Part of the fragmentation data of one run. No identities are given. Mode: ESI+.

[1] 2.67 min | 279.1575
m/z	Relative intensity
69.0412	0.07
86.0692	1.00
87.0721	0.05
120.0566	0.57
121.0593	0.07
126.0012	0.09
127.0082	0.08
165.0499	0.06
166.0663	0.12
185.0795	0.06
221.0442	0.07
277.0367	0.06

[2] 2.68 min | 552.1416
m/z	Relative intensity
110.0463	0.05
124.9933	0.08
125.9996	0.04
127.0088	0.31
129.0791	0.07
185.0799	0.07
213.1050	0.04
295.0477	0.12
296.0544	0.08
323.0425	0.07
324.0500	0.06
421.0796	0.32
422.0743	0.09
449.0755	1.00
450.0807	0.28
451.0750	0.11
508.1500	0.66
509.1537	0.22
510.1526	0.10

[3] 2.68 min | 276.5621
m/z	Relative intensity
84.0171	0.17
86.0693	0.78
87.0730	0.06
120.0565	1.00
121.0598	0.12
126.0007	0.24
127.0095	0.29
131.0263	0.06
154.1132	0.09
166.0660	0.38
170.0412	0.09
184.0697	0.07
185.0799	0.36
186.0865	0.17
202.0216	0.12
216.0207	0.17
221.0430	0.09
223.0603	0.09
231.0977	0.09
250.0492	0.12
251.0528	0.06
259.1297	0.07

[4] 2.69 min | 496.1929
m/z	Relative intensity
110.0457	0.09
121.0046	0.08
129.0787	0.10
140.0838	0.17
158.0969	0.30
161.0020	0.08
185.0786	0.09
199.0235	0.07
217.0323	0.07
239.0541	0.07
265.0718	0.08
267.0522	0.07
269.0667	0.08
293.0702	0.22
295.0476	0.26
311.0808	0.81
312.0833	0.21
321.0651	0.11
339.0759	1.00
340.0804	0.22
478.1804	0.06
496.1940	0.08

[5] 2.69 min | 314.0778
m/z	Relative intensity
84.0178	0.11
86.0685	0.09
107.0236	0.08
110.0457	0.15
114.0303	0.17
121.0043	0.58
122.0078	0.16
127.0095	0.14
128.0480	0.19
130.0273	0.19
132.0199	0.08
142.0289	0.15
174.0565	0.35
176.0368	0.75
177.0456	1.00
178.0477	0.20
180.1213	0.09
192.0950	0.37
203.0859	0.08
227.0667	0.09
239.0536	0.12
266.1707	0.08

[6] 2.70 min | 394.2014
m/z	Relative intensity
130.0269	0.04
136.0392	0.20
262.1527	1.00
263.1554	0.16
394.1998	0.04

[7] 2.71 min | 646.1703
m/z	Relative intensity
120.0562	0.14
129.0786	0.34
130.0264	0.56
136.0550	0.15
172.0415	0.49
179.0296	0.27
201.1077	0.11
229.0516	0.13
239.0529	0.12
247.0599	0.69
248.0619	0.14
275.0561	0.90
276.0583	0.13
295.0473	1.00
296.0515	0.12
350.0938	0.17
364.0547	0.26
414.0965	0.17
467.0865	0.31
481.1039	0.20
499.1115	0.60
500.1175	0.15

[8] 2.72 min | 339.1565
m/z	Relative intensity
121.0048	0.05
137.0234	1.00
138.0255	0.05
153.0200	0.16
239.0551	0.18
323.0439	0.09

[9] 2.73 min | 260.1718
m/z	Relative intensity
85.0012	1.00
86.0049	0.04
144.0792	0.12
201.0950	0.09
260.1718	0.13

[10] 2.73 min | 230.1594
m/z	Relative intensity
69.0045	0.05
70.0357	0.15
86.0335	0.05
87.0172	0.29
98.0341	1.00
99.0357	0.04
116.0465	0.22

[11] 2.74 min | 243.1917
m/z	Relative intensity
70.0357	0.10
100.0498	0.88
101.0530	0.07
128.0476	1.00
129.0505	0.10

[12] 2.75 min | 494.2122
m/z	Relative intensity
109.0757	0.05
115.9922	0.16
133.0783	0.19
143.9896	0.23
151.0907	0.25
162.0017	1.00
163.0052	0.06
163.9983	0.04
169.1025	0.31
227.0942	0.12
244.1218	0.06
245.1061	0.32
246.1095	0.05
348.1377	0.13
365.1653	0.10
419.1790	0.15

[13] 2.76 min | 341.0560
m/z	Relative intensity
121.0049	0.20
137.0235	0.17
145.0067	0.04
161.0033	0.04
165.0501	0.04
173.0045	0.08
183.0624	0.04
189.0000	0.06
211.0591	0.06
221.0437	0.15
223.0592	0.06
239.0557	0.25
240.0584	0.05
249.0404	0.26
250.0455	0.04
267.0518	0.07
268.0581	0.04
277.0370	0.05
295.0484	0.05
323.0446	0.88
324.0483	0.16
341.0558	1.00

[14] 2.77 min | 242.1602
m/z	Relative intensity
70.0359	0.11
79.0266	0.04
86.0696	0.07
100.0499	1.00
128.0470	0.98
154.1117	0.06
164.0514	0.07
197.0394	0.05
200.0899	0.09

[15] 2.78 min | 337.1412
m/z	Relative intensity
110.0100	0.06
121.0778	0.05
135.9917	0.13
137.0234	0.12
153.0198	1.00
154.0043	0.06
154.0211	0.05
319.1289	0.17
337.1403	0.07

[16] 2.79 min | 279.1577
m/z	Relative intensity
86.0688	0.49
95.0359	0.05
103.0292	0.07
105.0092	0.07
109.0430	0.06
117.0495	0.04
120.0566	1.00
121.0065	0.17
121.0391	0.06
133.0067	0.04
147.0371	0.10
153.0496	0.04
166.0652	0.06
171.0689	0.04
184.0613	0.06
203.0573	0.05
213.1194	0.04
213.1501	0.07
223.0604	0.12
245.0270	0.09
247.0399	0.04
260.1299	0.04

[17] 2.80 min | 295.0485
m/z	Relative intensity
95.0340	0.04
120.0549	0.04
121.0084	0.04
162.0710	0.18
165.0496	0.05
166.0648	0.05
180.0821	0.06
183.0625	0.07
239.0554	1.00
240.0583	0.11
267.0546	0.05
295.0498	0.05

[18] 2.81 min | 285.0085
m/z	Relative intensity
92.0229	0.70
108.0194	1.00
109.0232	0.06
110.0352	0.06
129.9936	0.10
155.9906	0.86
156.9934	0.06

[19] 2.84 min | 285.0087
m/z	Relative intensity
65.0099	0.05
92.0230	0.81
93.0261	0.06
108.0194	1.00
109.0224	0.07
110.0361	0.06
129.9935	0.09
155.9909	0.66

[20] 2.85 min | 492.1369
m/z	Relative intensity
86.0694	0.12
110.0465	0.74
120.0563	0.09
121.0049	0.09
129.0807	0.11
137.0372	0.11
156.0562	1.00
157.0585	0.11
165.0337	0.18
239.0552	0.20
244.1174	0.11
252.0994	0.21
254.1133	0.08
261.1472	0.09
267.0514	0.10
287.1242	0.07
295.0493	0.65
296.0530	0.13
298.1071	0.41
299.1092	0.07
435.1875	0.08
490.1527	0.12

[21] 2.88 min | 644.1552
m/z	Relative intensity
101.0437	0.08
110.0463	0.09
120.0563	0.11
121.0037	0.13
129.0795	0.20
136.0529	0.10
162.0022	0.15
173.1103	0.11
179.0304	0.22
185.0768	0.13
197.1087	0.09
201.1064	0.15
215.1233	0.09
233.0419	0.09
239.0564	0.10
295.0486	1.00
296.0532	0.14
308.0835	0.10
504.1158	0.11
560.1089	0.15
583.1055	0.10
599.0925	0.20

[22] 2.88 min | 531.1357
m/z	Relative intensity
86.0697	0.26
110.0477	0.21
120.0569	0.20
121.0042	0.36
171.0581	0.33
171.0941	0.19
185.0788	0.55
187.0888	0.30
201.0838	0.23
201.1058	0.29
215.0870	0.21
239.0552	0.31
245.0992	0.21
247.0972	0.26
267.0532	0.22
295.0483	1.00
296.0521	0.24
300.1465	0.29
317.1107	0.27
464.1396	0.23
487.1453	0.47
488.1435	0.19

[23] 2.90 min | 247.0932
m/z	Relative intensity
115.0296	0.07
117.0343	0.05
118.0404	0.25
130.0422	0.31
132.0582	0.41
142.0097	0.05
142.0432	0.17
143.0514	0.09
144.0591	0.22
146.0385	0.69
147.0419	0.06
154.0524	0.06
159.0712	1.00
160.0573	0.05
160.0743	0.06
170.0409	0.24
175.0120	0.05
188.0526	0.49
194.0040	0.11
210.0506	0.06
221.0446	0.07
239.0525	0.05

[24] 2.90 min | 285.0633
m/z	Relative intensity
121.0048	0.17
145.0074	0.37
146.0105	0.04
153.0499	0.05
155.0652	0.09
165.0499	0.21
173.0041	0.85
174.0069	0.08
183.0619	0.39
184.0647	0.05
191.0157	0.12
193.0565	0.07
211.0587	1.00
212.0627	0.14
239.0552	0.07

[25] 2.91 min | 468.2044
m/z	Relative intensity
86.0689	0.06
123.0575	0.06
143.0967	0.07
152.0359	0.21
171.0920	0.07
239.0551	0.04
256.1057	0.09
274.1176	0.20
292.1281	0.29
293.1323	0.05
295.0479	0.06
300.1339	0.12
318.1463	0.33
319.1465	0.05
336.1574	1.00
337.1602	0.20

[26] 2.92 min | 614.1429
m/z	Relative intensity
303.0537	0.11
305.0574	0.05
306.0422	0.07
318.0660	0.08
321.0122	0.05
321.0649	0.06
322.0193	0.05
331.0742	0.05
335.0703	0.06
336.0735	0.09
338.0387	0.12
348.0765	0.06
364.0550	0.37
365.0471	0.12
382.0665	0.20
383.0702	0.05
439.0898	0.27
440.0961	0.07
467.0858	1.00
468.0894	0.28
469.0894	0.08
539.1088	0.11

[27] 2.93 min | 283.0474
m/z	Relative intensity
105.0470	0.06
107.0237	0.14
108.0190	0.08
111.0179	0.04
121.0044	1.00
122.0096	0.10
136.0383	0.07
137.0218	0.04
145.0063	0.08
155.9903	0.07
165.0507	0.05
173.0043	0.16
181.0458	0.05
183.0627	0.07
199.0584	0.30
211.0592	0.19

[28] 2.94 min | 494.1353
m/z	Relative intensity
86.0685	0.12
110.0463	0.06
120.0569	0.09
121.0044	0.26
146.0389	0.10
185.0791	0.10
188.0529	0.38
201.1066	0.11
239.0561	0.12
242.0375	0.17
243.0438	0.15
244.1502	0.06
267.0522	0.12
295.0479	0.24
298.1029	0.07
299.1099	0.12
363.0727	0.13
391.0670	1.00
392.0706	0.33
393.0695	0.09
407.0633	0.07
450.1414	0.18

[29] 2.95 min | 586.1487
m/z	Relative intensity
110.0463	0.04
115.9922	0.06
129.0791	0.04
130.0266	0.05
143.9884	0.07
161.0021	0.10
162.0018	0.40
179.0293	0.59
180.0311	0.05
185.0805	0.04
223.0592	0.20
224.0634	0.06
233.0433	0.14
251.0570	0.11
279.0531	1.00
280.0559	0.25
281.0648	0.05
295.0468	0.06
308.0797	0.10
336.0612	0.13
354.0710	0.06
511.1118	0.06

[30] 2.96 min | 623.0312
m/z	Relative intensity
86.0694	0.04
110.0466	0.06
121.0058	0.04
263.1004	0.04
281.1136	0.18
289.9296	0.04
295.0490	0.07
331.9446	0.07
351.9505	0.04
393.9640	0.13
394.2004	0.15
413.9692	0.07
415.9639	0.11
455.9832	0.10
457.9761	0.04
475.9877	0.14
477.9839	0.24
507.2878	0.05
540.0032	0.73
541.0073	0.08
558.0132	0.21
623.0316	1.00

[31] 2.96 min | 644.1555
m/z	Relative intensity
70.0347	0.12
86.0692	0.18
110.0447	0.14
121.0066	0.14
129.0788	0.29
130.0266	0.18
136.0530	0.10
147.0560	0.23
169.1126	0.12
173.1096	0.09
179.0299	0.12
199.0883	0.10
229.1376	0.12
239.0542	0.11
260.1478	0.10
284.1185	0.10
295.0506	1.00
296.0532	0.14
314.1251	0.20
337.0598	0.09
437.0605	0.44
597.2556	0.09

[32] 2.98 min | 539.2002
m/z	Relative intensity
137.0374	0.22
165.0346	0.68
240.0873	0.19
258.0993	0.15
266.1053	0.15
268.1203	1.00
269.1236	0.19
284.1146	0.23
285.1469	0.42
286.1328	0.63
287.1360	0.13
294.0994	0.16
303.1591	0.59
304.1628	0.12
311.1287	0.27
312.1156	0.12
329.1398	0.40
364.1460	0.19
376.1453	0.40
419.1906	0.38
463.1819	0.20
495.2098	0.25

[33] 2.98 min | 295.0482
m/z	Relative intensity
120.0576	0.07
121.0059	0.06
165.0492	0.06
166.0654	0.04
180.0836	0.16
183.0623	0.06
239.0559	1.00
240.0565	0.16
267.0510	0.05
295.0463	0.04

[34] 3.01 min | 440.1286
m/z	Relative intensity
70.0348	0.11
87.0172	0.05
110.0454	0.06
116.0471	0.05
120.0587	0.06
121.0049	1.00
122.0089	0.10
129.0788	0.06
130.0634	0.92
143.9888	0.05
162.0017	0.14
163.0035	0.10
164.0004	0.06
187.0979	0.05
188.0992	0.05
239.0560	0.30
240.0575	0.07
267.0518	0.18
295.0490	0.53
296.0518	0.10
311.0448	0.87
312.0467	0.18

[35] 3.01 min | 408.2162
m/z	Relative intensity
109.0753	0.13
120.0570	0.09
121.0056	0.05
136.0517	0.07
137.0344	0.05
141.1055	1.00
142.1089	0.12
153.0197	0.04
239.0554	0.12
244.1427	0.05
276.1693	0.88
277.1715	0.13
289.0859	0.07
295.0474	0.06
408.2166	0.11

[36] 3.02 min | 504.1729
m/z	Relative intensity
70.0363	0.20
86.0686	0.34
110.0463	0.19
120.0579	0.33
121.0036	0.51
129.0795	0.20
171.0057	0.59
185.0224	0.45
197.0242	0.35
206.0868	0.19
211.0396	0.64
213.0210	1.00
214.0249	0.25
231.0325	0.27
239.0565	0.19
274.0773	0.34
294.1108	0.36
295.0493	0.36
312.1235	0.44
416.1047	0.19
462.3300	0.19
502.1458	0.44

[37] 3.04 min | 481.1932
m/z	Relative intensity
70.0362	0.09
86.0692	0.11
107.0237	0.13
110.0466	0.12
121.0050	0.20
156.0576	0.09
185.0790	0.10
200.0911	0.15
239.0553	0.14
240.0861	0.11
258.0990	0.13
268.1201	1.00
269.1245	0.25
285.1474	0.27
286.1327	0.44
287.1343	0.08
295.0481	0.19
303.1589	0.51
304.1615	0.10
419.1905	0.16
437.1975	0.17
438.2023	0.10

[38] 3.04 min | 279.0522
m/z	Relative intensity
81.0442	0.09
84.9307	0.11
95.0336	0.08
105.0080	0.34
119.0106	0.11
120.0557	0.11
121.0039	0.21
123.0308	0.11
131.0441	0.09
133.0063	0.88
136.0383	0.36
137.0226	0.30
152.0356	0.70
161.0034	0.24
172.0540	0.09
186.0261	0.09
204.1190	0.10
223.0581	1.00
224.0641	0.26
251.0589	0.12
261.1418	0.13
262.1415	0.14

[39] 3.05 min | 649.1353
m/z	Relative intensity
86.0694	0.05
120.0571	0.05
121.0039	0.06
129.0779	0.05
295.0479	0.09
397.0636	0.18
398.0685	0.07
411.0789	0.05
437.0598	1.00
438.0648	0.29
439.0668	0.07
487.1155	0.04
515.1099	0.07
545.1190	0.06
559.1013	0.05
571.0977	0.15
589.1093	0.08

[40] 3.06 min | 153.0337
m/z	Relative intensity
65.0095	0.16
91.0282	0.04
93.0069	0.18
94.0153	0.17
111.0198	0.09
121.0064	1.00
122.0095	0.08

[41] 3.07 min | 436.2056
m/z	Relative intensity
84.0168	0.10
86.9986	0.08
111.0923	0.11
115.9918	0.19
121.0050	0.08
129.0434	0.08
130.0270	0.40
143.0670	0.24
143.9897	0.19
145.0390	0.11
159.0634	0.18
161.0788	0.31
162.0019	1.00
163.0044	0.08
169.0852	0.10
177.0133	0.13
186.1136	0.17
187.0964	0.28
272.1181	0.29
289.1448	0.08
290.1311	0.26
361.1699	0.23

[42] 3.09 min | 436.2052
m/z	Relative intensity
115.9929	0.20
121.0043	0.12
127.0885	0.12
129.0434	0.11
130.0266	0.38
143.0672	0.18
143.9899	0.19
159.0632	1.00
160.0669	0.11
161.0788	0.30
162.0017	0.92
169.0832	0.16
179.0295	0.25
186.1125	0.12
187.0952	0.19
202.1094	0.17
233.0438	0.12
272.1191	0.22
287.1298	0.34
290.1289	0.21
359.1555	0.12
361.1699	0.15

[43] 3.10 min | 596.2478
m/z	Relative intensity
86.0702	0.15
110.0460	0.20
120.0570	0.16
121.0051	0.41
127.0878	0.15
129.0795	0.16
130.0269	0.42
159.0643	0.79
162.0025	0.20
179.0285	0.15
202.1094	0.21
208.0437	1.00
209.0456	0.16
238.0553	0.64
239.0579	0.28
243.0747	0.15
256.0677	0.37
274.0803	0.16
287.1313	0.30
295.0481	0.56
305.1412	0.21
512.2023	0.32

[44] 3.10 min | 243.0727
m/z	Relative intensity
103.0291	0.08
105.0453	0.47
110.0449	0.07
121.0052	0.19
122.0382	0.08
130.0413	0.11
137.0852	0.10
139.0265	0.10
140.0479	0.27
145.0532	0.20
150.0948	0.09
151.0912	0.07
154.0521	0.06
170.0505	0.24
172.0669	1.00
197.0612	0.07
198.0488	0.74
199.0499	0.07
200.0616	0.15
216.0604	0.40
241.1559	0.72
243.0728	0.42

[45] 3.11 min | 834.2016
m/z	Relative intensity
295.0478	0.04
685.1380	0.05
703.1462	0.04
731.1348	0.29
732.1396	0.11
790.2103	1.00
791.2135	0.53
792.2133	0.17
834.1977	0.11

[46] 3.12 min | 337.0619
m/z	Relative intensity
239.0554	1.00
240.0590	0.15
267.0522	0.19
295.0480	0.26
296.0510	0.04

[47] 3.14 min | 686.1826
m/z	Relative intensity
86.0692	0.12
121.0047	0.72
127.0096	0.83
171.0038	0.11
184.0715	0.19
185.0801	0.31
186.0865	0.12
295.0487	0.14
387.0808	0.11
403.0702	0.09
415.0746	0.50
416.0778	0.13
523.0936	0.50
524.0969	0.20
541.1028	0.08
582.1686	0.47
583.1714	0.13
584.1747	0.07
642.1899	1.00
643.1940	0.45
644.1911	0.13
686.1807	0.08

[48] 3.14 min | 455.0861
m/z	Relative intensity
136.9832	0.21
218.0108	0.98
219.0128	0.13
220.0088	0.04
296.0623	0.08
352.0548	1.00
353.0582	0.22
354.0530	0.07

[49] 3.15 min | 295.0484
m/z	Relative intensity
95.0587	0.05
120.0569	0.09
121.0054	0.11
137.0261	0.04
151.0912	0.05
162.0729	0.05
165.0512	0.08
183.0637	0.08
198.1035	0.05
239.0553	1.00
240.0578	0.16
267.0537	0.10

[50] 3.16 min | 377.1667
m/z	Relative intensity
84.0169	0.11
109.0759	0.06
122.0034	0.23
127.0885	0.17
130.0267	0.07
142.0103	0.07
159.0633	1.00
160.0667	0.08
188.0188	0.07

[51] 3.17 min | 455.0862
m/z	Relative intensity
84.0170	0.07
86.0681	0.11
110.0459	0.12
120.0566	0.11
121.0055	0.18
136.9829	0.30
146.0438	0.13
166.0687	0.12
171.0573	0.10
184.0567	0.07
218.0109	1.00
219.0136	0.23
221.0762	0.10
223.0586	0.09
239.0544	0.21
242.1018	0.07
279.0571	0.09
295.0484	0.09
296.0639	0.08
297.1071	0.07
352.0557	0.77
353.0577	0.22

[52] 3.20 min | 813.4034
m/z	Relative intensity
86.0695	0.13
110.0477	0.13
120.0571	0.08
121.0038	0.11
130.0271	0.07
147.0535	0.15
148.0397	0.09
156.0561	1.00
187.0896	0.09
213.0707	0.09
213.1436	0.09
215.1225	0.13
247.1152	0.31
260.1460	0.11
295.0489	0.16
346.1167	0.27
347.1216	0.08
417.1901	0.09
445.1856	0.23
589.1079	0.08
617.1095	0.07
784.3758	0.09

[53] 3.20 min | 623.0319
m/z	Relative intensity
120.0561	0.05
121.0042	0.06
187.0888	0.04
289.9306	0.04
291.9256	0.04
295.0500	0.07
331.9438	0.08
351.9513	0.06
373.9549	0.04
393.9620	0.13
413.9725	0.11
415.9632	0.10
455.9813	0.14
457.9828	0.04
475.9897	0.15
477.9852	0.27
540.0035	0.76
541.0112	0.06
558.0145	0.24
623.0320	1.00

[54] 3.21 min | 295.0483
m/z	Relative intensity
110.0465	0.08
121.0055	0.15
136.0403	0.06
137.0233	0.23
153.0206	0.05
160.0627	0.07
165.0497	0.11
173.0023	0.05
181.0441	0.04
183.0622	0.07
188.0143	0.04
239.0549	1.00
240.0619	0.10
245.0777	0.04
250.1198	0.09
267.0524	0.13

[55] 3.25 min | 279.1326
m/z	Relative intensity
110.0101	0.17
135.9921	0.28
153.0200	1.00
154.0043	0.08
154.0217	0.06
279.1321	0.07

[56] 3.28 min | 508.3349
m/z	Relative intensity
95.0342	0.23
113.0462	0.15
121.0057	0.05
251.1242	0.07
330.1495	0.04
405.2682	1.00
406.2722	0.25
407.2808	0.08
464.3435	0.88
465.3466	0.27
466.3557	0.07
506.2660	0.05

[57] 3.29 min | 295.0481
m/z	Relative intensity
95.0343	0.09
95.0601	0.05
121.0054	0.14
131.0621	0.07
133.0067	0.10
136.0401	0.32
137.0746	0.05
155.0653	0.10
163.0538	0.05
165.0481	0.10
183.0620	0.13
218.1362	0.05
219.1178	0.05
221.0361	0.08
223.0603	0.05
236.1468	0.05
239.0558	1.00
240.0589	0.13
255.0156	0.08
257.0544	0.10
267.0480	0.06
293.1670	0.12

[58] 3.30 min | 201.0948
m/z	Relative intensity
67.0244	0.15
71.0199	0.08
77.0102	0.05
79.0263	0.05
81.0417	0.16
91.0268	0.25
93.0435	0.34
95.0238	0.09
95.0592	1.00
96.0631	0.06
109.0776	0.25
119.0610	0.19
137.0735	0.13
138.0207	0.08
185.0282	0.08
187.0128	0.05

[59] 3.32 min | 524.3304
m/z	Relative intensity
95.0340	0.09
113.0473	0.07
249.0859	0.06
321.1708	0.04
421.2632	1.00
422.2668	0.25
423.2745	0.07
480.3388	0.58
481.3428	0.17
482.3487	0.04

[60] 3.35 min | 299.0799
m/z	Relative intensity
121.0041	0.11
145.0071	0.33
165.0501	0.10
173.0039	1.00
174.0076	0.08
183.0618	0.17
191.0160	0.15
211.0588	0.51
212.0629	0.06
253.0699	0.05

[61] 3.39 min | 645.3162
m/z	Relative intensity
241.0603	0.17
259.0719	0.27
277.0836	0.40
443.1899	1.00
444.1932	0.22

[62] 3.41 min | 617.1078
m/z	Relative intensity
105.0084	0.14
121.0046	0.08
133.0057	0.81
134.0094	0.09
161.0032	0.66
162.0067	0.07
353.0717	0.09
383.0822	0.04
409.0648	0.19
410.0664	0.05
411.0791	0.12
437.0597	0.16
438.0644	0.05
455.0715	1.00
456.0756	0.28
457.0775	0.05
533.1213	0.05
540.0045	0.09
571.0999	0.07
617.1079	0.27

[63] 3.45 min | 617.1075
m/z	Relative intensity
121.0051	0.83
133.0057	0.64
161.0023	0.51
188.0519	0.21
295.0488	0.21
393.9647	0.15
411.0801	0.11
413.9714	0.20
415.9658	0.23
428.0845	0.34
429.0889	0.27
429.2136	0.12
437.0618	0.13
455.0713	0.80
455.9821	0.13
456.0725	0.21
457.0802	0.09
475.9867	0.24
477.9867	0.34
540.0033	1.00
558.0157	0.28
617.1078	0.26

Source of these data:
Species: Scutiger ellisii
Instrument: impact HD
Run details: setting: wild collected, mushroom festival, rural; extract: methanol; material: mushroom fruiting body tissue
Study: Mount Pisgah Mushrooms 2019 Samples
